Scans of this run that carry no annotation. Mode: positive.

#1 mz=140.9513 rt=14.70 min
strong (>30%): 140.9518 98.9754
medium (5-30%): 118.9688 118.0357 98.8957 131.9399 108.9619 130.0371 116.9404 133.9738

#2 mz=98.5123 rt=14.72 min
strong (>30%): 87.0049
medium (5-30%): 96.0088 88.0047 77.9986
weak (<5%): 77.0018 79.0006 82.9957 95.0113 83.9967 86.0058

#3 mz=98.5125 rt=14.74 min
strong (>30%): 87.0043 96.0094
medium (5-30%): 77.9986 97.0112 86.0065 79.0182
weak (<5%): 90.9456 89.0025 79.9969 88.9543

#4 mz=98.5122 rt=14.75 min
strong (>30%): 87.0038 96.0105
medium (5-30%): 97.0098 78.0005 88.0052 86.0066 88.0208 90.9494 95.0240
weak (<5%): 74.9987

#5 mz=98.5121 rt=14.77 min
strong (>30%): 87.0045 96.0088
medium (5-30%): 77.9989 97.0107 88.0260 90.9464 95.0110
weak (<5%): 79.0162 82.9970 86.0071

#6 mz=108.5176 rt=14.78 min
strong (>30%): 87.0044 77.9982 96.0095
medium (5-30%): 86.0047 98.0129 99.9462 97.9491 85.0141 97.0358
weak (<5%): 88.0226

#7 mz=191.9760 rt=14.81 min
strong (>30%): 149.9538 169.9592 123.9660 107.9584 167.9628
medium (5-30%): 105.9625 151.9410 146.9930 133.9611 173.9915

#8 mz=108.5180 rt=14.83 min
strong (>30%): 87.0050 96.0095 78.0000
medium (5-30%): 106.0351 86.0081 82.9969 95.0075 99.9496 90.9471 87.0881

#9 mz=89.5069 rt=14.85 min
strong (>30%): 87.0041
medium (5-30%): 77.9983
weak (<5%): 86.0063 83.0060 88.0058 77.0010

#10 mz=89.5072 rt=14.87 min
strong (>30%): 87.0043
medium (5-30%): 77.9990 86.0067
weak (<5%): 82.9958 76.9995 88.0022 87.0883 79.0173 78.0387

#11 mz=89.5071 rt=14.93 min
strong (>30%): 87.0045
medium (5-30%): 77.9989 82.9981
weak (<5%): 86.0088 87.0386

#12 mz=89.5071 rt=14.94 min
strong (>30%): 87.0043
medium (5-30%): 77.9987
weak (<5%): 82.9963 86.0071 88.0046 77.0007

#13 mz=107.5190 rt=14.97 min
strong (>30%): 87.0048
medium (5-30%): 96.0102 86.0059 78.0000
weak (<5%): 89.9075 96.9988 82.9975 86.9706 98.0175 98.9521

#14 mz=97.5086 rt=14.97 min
strong (>30%): 87.0045
medium (5-30%): 90.9493 78.0021 86.0072 74.9383 82.9378 82.9969

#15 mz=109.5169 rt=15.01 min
strong (>30%): 87.0039 77.9991
medium (5-30%): 99.9477 96.0090 86.0078 88.0069 81.9401 88.9541 97.9519 87.0947

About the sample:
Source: Citrus sinensis
Acquired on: maXis 4G
Run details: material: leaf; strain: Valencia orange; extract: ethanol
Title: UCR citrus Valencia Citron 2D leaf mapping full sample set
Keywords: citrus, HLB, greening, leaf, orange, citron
